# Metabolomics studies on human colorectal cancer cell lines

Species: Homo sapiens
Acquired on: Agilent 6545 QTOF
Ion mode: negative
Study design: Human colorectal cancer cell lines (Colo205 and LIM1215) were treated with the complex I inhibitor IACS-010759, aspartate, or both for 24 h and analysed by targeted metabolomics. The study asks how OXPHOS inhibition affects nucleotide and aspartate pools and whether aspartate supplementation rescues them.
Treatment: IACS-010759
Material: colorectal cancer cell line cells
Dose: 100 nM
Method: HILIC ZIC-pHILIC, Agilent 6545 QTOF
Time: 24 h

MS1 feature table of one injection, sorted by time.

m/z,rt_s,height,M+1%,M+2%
136.951,912,7.7e3,-,-
339.199,912,3.2e3,-,-
336.919,912,2.2e3,-,-
257.925,912,2.1e3,-,-
155.962,913,3.0e3,-,-
391.092,913,2.1e3,-,-
320.899,913,2.0e3,-,-
444.995,914,2.9e3,-,-
293.890,914,2.2e3,-,-
310.922,915,2.9e3,-,-
281.002,915,2.8e3,-,-
154.058,915,2.2e3,-,-
163.040,915,6.5e3,-,-
138.001,915,4.3e3,-,-
411.089,915,3.7e3,-,-
111.001,915,3.0e3,-,-
494.992,915,2.6e3,-,-
164.054,915,2.5e3,-,-
603.987,915,2.5e3,-,-
353.080,916,5.6e3,-,-
331.001,916,2.4e3,-,-
188.939,917,5.4e3,-,-
418.099,917,3.4e3,-,-
311.188,917,3.1e3,-,-
170.997,917,6.6e3,-,-
127.040,917,5.8e3,-,-
164.038,917,4.6e3,-,-
391.907,917,2.3e3,-,-
171.012,918,4.1e3,-,-
313.952,919,5.3e3,-,-
156.948,919,4.5e3,-,-
326.030,919,3.2e3,-,-
436.086,919,2.8e3,-,-
339.003,919,2.2e3,-,-
526.040,920,3.5e3,-,-
416.111,920,3.5e3,-,-
494.995,920,2.2e3,-,-
372.098,920,2.0e3,-,-
269.013,921,5.9e3,-,-
330.979,921,5.2e3,-,-
189.036,921,3.2e3,-,-
365.002,921,3.0e3,-,-
306.095,921,2.2e3,-,-
526.066,921,2.1e3,-,-
560.899,921,7.8e3,-,-
228.931,922,3.2e3,-,-
268.019,923,2.3e3,-,-
320.895,923,2.1e3,-,-
191.055,924,4.2e3,-,-
269.033,924,3.4e3,-,-
113.024,924,3.2e3,-,-
346.991,924,3.1e3,-,-
242.051,924,2.7e3,-,-
294.902,924,2.6e3,-,-
191.072,925,2.3e3,-,-
87.009,926,4.6e3,-,-
310.922,926,2.9e3,-,-
191.059,927,3.6e3,-,-
331.001,927,2.6e3,-,-
283.049,927,2.1e3,-,-
205.050,928,2.5e3,-,-
494.994,928,2.4e3,-,-
159.066,928,2.6e3,-,-
245.917,928,2.3e3,-,-
179.034,930,6.3e3,-,-
290.087,930,2.8e3,-,-
139.015,931,3.0e3,-,-
290.906,931,2.4e3,-,-
87.020,932,4.2e3,-,-
247.451,932,2.2e3,-,-
89.024,933,8.3e3,-,-
281.002,934,2.8e3,-,-
664.114,934,2.5e3,33,-
326.053,934,2.0e3,-,-
179.072,934,6.0e3,-,-
444.994,934,3.2e3,-,-
289.928,934,2.1e3,-,-
331.001,936,2.9e3,-,-
291.087,936,2.1e3,-,-
234.924,936,7.3e3,-,-
172.846,936,6.9e3,-,-
348.890,936,5.1e3,-,-
252.033,936,4.3e3,-,-
382.549,936,2.7e3,-,-
150.889,936,2.6e3,-,-
143.035,936,2.3e3,-,-
154.037,937,6.0e3,-,-
314.903,937,3.0e3,-,-
268.009,937,2.7e3,-,-
216.036,938,7.4e3,-,-
418.076,938,6.5e3,-,-
283.029,938,6.3e3,-,-
216.053,938,4.4e3,-,-
89.037,938,3.7e3,-,-
283.049,938,3.1e3,-,-
299.819,938,2.6e3,-,-
361.006,939,4.6e3,-,-
115.040,939,3.2e3,-,-
436.108,939,2.5e3,-,-
191.017,939,2.5e3,-,-
361.029,939,2.3e3,-,-
319.005,939,2.0e3,-,-
288.974,940,5.4e3,-,-
253.092,940,4.4e3,-,-
253.112,940,2.1e3,-,-
123.902,940,2.1e3,-,-
260.920,940,2.0e3,-,-
252.014,941,8.6e3,-,-
330.918,941,5.6e3,33,63
766.104,941,4.7e3,-,-
118.900,941,4.7e3,-,-
309.101,941,3.8e3,-,-
470.073,941,2.3e3,-,-
118.914,941,2.2e3,-,-
196.921,941,2.1e3,-,-
312.927,942,3.9e3,-,-
336.919,942,3.8e3,-,-
199.804,942,3.8e3,-,-
297.822,942,2.9e3,-,-
219.844,942,2.9e3,-,-
426.080,942,2.2e3,-,-
211.931,942,8.6e3,-,-
434.098,942,8.2e3,-,-
336.897,942,6.9e3,-,-
289.088,942,6.1e3,-,-
160.842,942,2.9e3,-,-
221.842,942,2.5e3,-,-
134.893,942,2.3e3,-,-
270.897,943,2.8e3,-,-
255.841,943,2.2e3,-,-
98.967,943,2.0e3,-,-
316.879,943,2.0e3,-,-
312.907,944,8.0e3,-,-
134.865,944,6.6e3,-,-
258.940,944,6.4e3,-,-
132.867,944,5.9e3,-,-
92.940,944,5.2e3,-,-
94.938,944,4.3e3,-,-
330.938,944,2.9e3,-,-
132.882,944,2.8e3,-,-
174.971,944,2.3e3,-,-
233.942,944,5.5e3,-,-
197.807,944,5.5e3,-,-
257.818,944,5.4e3,-,-
314.905,944,3.3e3,-,-
311.910,944,2.8e3,-,-
169.833,944,2.3e3,-,-
313.906,944,2.1e3,-,-
94.925,945,8.6e3,-,-
195.810,945,5.3e3,-,-
212.930,945,5.3e3,-,-
289.908,945,4.7e3,-,-
159.030,945,4.0e3,-,-
197.824,945,3.1e3,-,-
257.837,945,2.7e3,-,-
195.828,945,2.5e3,-,-
92.026,945,2.1e3,-,-
332.857,945,2.0e3,-,-
80.928,946,6.5e3,-,-
168.851,946,5.7e3,-,-
436.085,946,4.4e3,-,-
196.903,946,4.0e3,-,-
251.030,946,2.2e3,-,-
544.991,946,2.1e3,-,-
78.930,946,5.2e3,-,-
255.821,946,4.8e3,-,-
162.839,946,3.0e3,-,-
350.866,946,2.9e3,-,-
214.931,946,2.6e3,-,-
259.815,946,2.3e3,-,-
170.848,947,8.5e3,-,-
254.881,947,2.3e3,-,-
119.947,947,2.1e3,-,-
214.914,948,4.3e3,-,-
268.920,948,3.1e3,-,-
276.930,948,2.4e3,-,-
287.930,948,5.2e3,-,-
346.076,948,3.4e3,-,-
154.052,948,2.8e3,-,-
346.055,949,6.3e3,-,-
174.828,950,7.3e3,-,-
373.082,950,2.8e3,-,-
252.884,950,2.6e3,-,-
136.863,950,2.6e3,-,-
201.040,950,2.0e3,-,-
268.900,951,6.2e3,-,-
257.936,951,4.6e3,-,-
174.844,951,3.5e3,-,-
290.907,951,3.3e3,-,-
444.994,951,2.8e3,-,-
291.085,951,8.7e3,-,-
364.888,951,6.7e3,-,-
326.030,951,3.0e3,-,-
288.995,951,2.9e3,-,-
234.922,952,7.3e3,-,-
364.909,952,3.7e3,-,-
369.041,953,9.3e3,-,-
290.068,953,4.9e3,-,-
211.949,953,3.8e3,-,-
176.826,953,2.5e3,-,-
366.885,953,3.4e3,-,-
194.906,953,3.3e3,-,-
111.001,953,2.8e3,-,-
134.881,953,2.5e3,-,-
494.992,954,2.5e3,-,-
369.064,955,4.2e3,-,-
368.046,955,2.9e3,-,-
222.064,955,6.8e3,-,-
348.889,955,5.8e3,-,-
477.728,955,2.1e3,-,-
222.082,956,3.2e3,-,-
289.928,956,2.1e3,-,-
346.892,957,7.3e3,-,-
168.044,957,2.3e3,-,-
234.925,957,8.1e3,-,-
285.045,957,3.9e3,-,-
224.066,957,2.5e3,-,-
214.931,957,2.4e3,-,-
219.064,958,4.7e3,-,-
196.055,958,2.8e3,-,-
444.996,958,2.4e3,-,-
219.046,959,7.0e3,-,-
213.087,959,3.3e3,-,-
269.015,961,2.5e3,-,-
724.072,962,3.3e3,31,-
383.175,962,2.5e3,-,-
224.063,962,2.4e3,-,-
544.991,962,2.3e3,-,-
139.015,963,2.9e3,-,-
131.035,963,5.6e3,-,-
350.868,963,2.1e3,-,-
170.062,964,2.8e3,-,-
477.729,964,2.0e3,-,-
418.098,965,3.5e3,-,-
181.071,965,7.8e3,-,-
684.082,965,4.3e3,-,-
181.088,966,4.1e3,-,-
186.088,966,2.7e3,-,-
746.055,966,2.3e3,-,-
234.922,967,7.3e3,-,-
170.046,967,4.8e3,-,-
209.073,967,2.1e3,-,-
87.057,968,6.0e3,-,-
562.033,968,3.7e3,-,-
132.938,969,2.1e3,-,-
115.934,969,2.5e3,-,-
252.016,969,2.4e3,-,-
204.913,969,2.1e3,-,-
181.045,970,2.7e3,-,-
257.935,970,2.4e3,-,-
122.967,971,5.8e3,-,-
181.028,971,5.4e3,-,-
234.940,971,4.0e3,-,-
157.051,971,2.5e3,-,-
353.101,971,2.3e3,-,-
310.901,971,8.9e3,27,-
292.911,971,7.0e3,22,-
155.962,971,4.9e3,-,-
115.921,971,4.3e3,-,-
166.070,971,3.2e3,-,-
100.934,971,3.0e3,-,-
603.987,971,2.3e3,-,-
408.066,971,2.1e3,-,-
394.997,972,3.8e3,-,-
294.901,972,3.5e3,-,-
219.069,972,2.3e3,-,-
157.036,973,4.5e3,-,-
235.953,973,4.3e3,-,-
315.931,973,2.5e3,-,-
138.941,973,2.2e3,-,-
352.097,974,9.3e3,-,-
313.951,974,6.0e3,-,-
444.995,974,3.5e3,-,-
228.931,974,3.5e3,-,-
314.929,974,2.6e3,-,-
1047.901,974,2.0e3,-,-
234.926,974,6.9e3,-,-
95.992,974,5.7e3,-,-
391.907,974,3.1e3,-,-
326.036,974,2.8e3,-,-
526.039,974,2.3e3,-,-
370.868,974,2.2e3,-,-
235.972,974,2.1e3,-,-
274.880,974,2.1e3,-,-
318.095,975,6.6e3,-,-
293.890,975,3.0e3,-,-
544.992,975,2.2e3,-,-
257.077,975,2.1e3,-,-
155.947,976,9.4e3,-,-
174.971,976,7.5e3,-,-
156.946,976,6.5e3,-,-
234.940,976,3.3e3,-,-
173.974,977,8.8e3,-,-
188.939,977,5.3e3,-,-
137.936,977,2.6e3,-,-
337.925,978,8.0e3,-,-
318.116,978,3.6e3,-,-
132.923,978,3.4e3,-,-
344.999,978,2.7e3,-,-
228.949,978,2.0e3,-,-
218.083,978,8.2e3,-,-
96.990,978,4.8e3,-,-
247.456,978,2.1e3,-,-
370.015,979,2.2e3,-,-
116.929,980,2.4e3,-,-
120.054,981,6.3e3,-,-
239.022,981,3.1e3,-,-
145.050,982,3.4e3,-,-
351.981,982,2.8e3,-,-
339.902,982,7.5e3,-,-
259.090,982,5.9e3,-,-
369.992,982,4.2e3,-,-
259.110,982,3.3e3,-,-
140.033,982,3.3e3,-,-
298.989,982,3.2e3,-,-
325.537,982,2.0e3,-,-
196.028,983,2.9e3,-,-
339.924,984,4.1e3,-,-
173.062,984,8.1e3,-,-
118.980,984,2.2e3,-,-
394.998,985,3.8e3,-,-
131.060,985,2.9e3,-,-
267.159,985,2.8e3,-,-
373.082,985,2.2e3,-,-
299.137,986,7.5e3,30,-
131.047,986,4.8e3,-,-
77.051,986,3.5e3,-,-
1086.018,986,2.8e3,-,-
189.033,986,2.8e3,-,-
411.087,986,2.7e3,-,-
154.060,986,2.2e3,-,-
311.168,986,5.5e3,-,-
257.924,986,2.3e3,-,-
366.012,986,2.3e3,-,-
359.140,986,2.3e3,-,-
260.111,986,2.0e3,-,-
77.040,987,5.3e3,-,-
238.978,987,3.8e3,-,-
416.110,987,3.4e3,-,-
233.039,987,2.7e3,-,-
311.188,987,2.5e3,-,-
469.096,987,2.2e3,-,-
331.002,988,2.6e3,-,-
333.050,988,6.9e3,-,-
130.051,988,2.4e3,-,-
477.732,988,2.2e3,85,-
78.978,988,2.2e3,-,-
247.454,989,2.0e3,-,-
302.098,990,5.9e3,22,-
325.183,990,4.8e3,-,-
156.949,990,2.3e3,-,-
416.087,990,5.8e3,-,-
60.019,990,2.9e3,-,-
302.119,990,2.6e3,-,-
144.081,990,2.5e3,-,-
494.994,990,2.4e3,-,-
60.010,991,4.0e3,-,-
438.982,991,2.8e3,-,-
297.152,991,2.4e3,-,-
304.053,991,2.2e3,-,-
340.070,991,2.0e3,-,-
372.021,992,6.5e3,-,-
170.045,992,3.8e3,-,-
167.044,992,2.8e3,-,-
115.051,992,2.3e3,-,-
491.079,992,2.3e3,-,-
352.097,992,9.9e3,-,-
339.198,992,2.9e3,-,-
325.204,992,2.4e3,-,-
363.005,992,2.1e3,-,-
1031.151,992,2.1e3,77,-
481.106,992,2.0e3,-,-
283.048,993,6.3e3,-,-
273.112,993,3.5e3,-,-
417.210,993,3.3e3,-,-
463.090,993,2.9e3,-,-
184.109,993,2.8e3,-,-
282.058,993,2.1e3,-,-
361.028,994,7.6e3,-,-
141.068,994,3.2e3,-,-
187.070,994,2.7e3,-,-
488.026,994,2.6e3,-,-
216.098,994,2.5e3,-,-
265.019,994,2.3e3,-,-
360.032,994,2.3e3,-,-
942.219,994,2.2e3,-,-
143.061,994,9.3e3,-,-
366.130,994,5.4e3,-,-
155.083,994,3.7e3,-,-
360.009,994,3.6e3,-,-
198.088,994,3.2e3,-,-
695.078,994,3.1e3,42,-
99.069,994,2.7e3,-,-
436.085,994,2.6e3,-,-
965.204,994,2.1e3,-,-
986.184,995,5.2e3,42,30
637.140,995,4.5e3,-,-
344.034,995,3.5e3,-,-
99.045,995,3.3e3,-,-
153.066,995,3.1e3,-,-
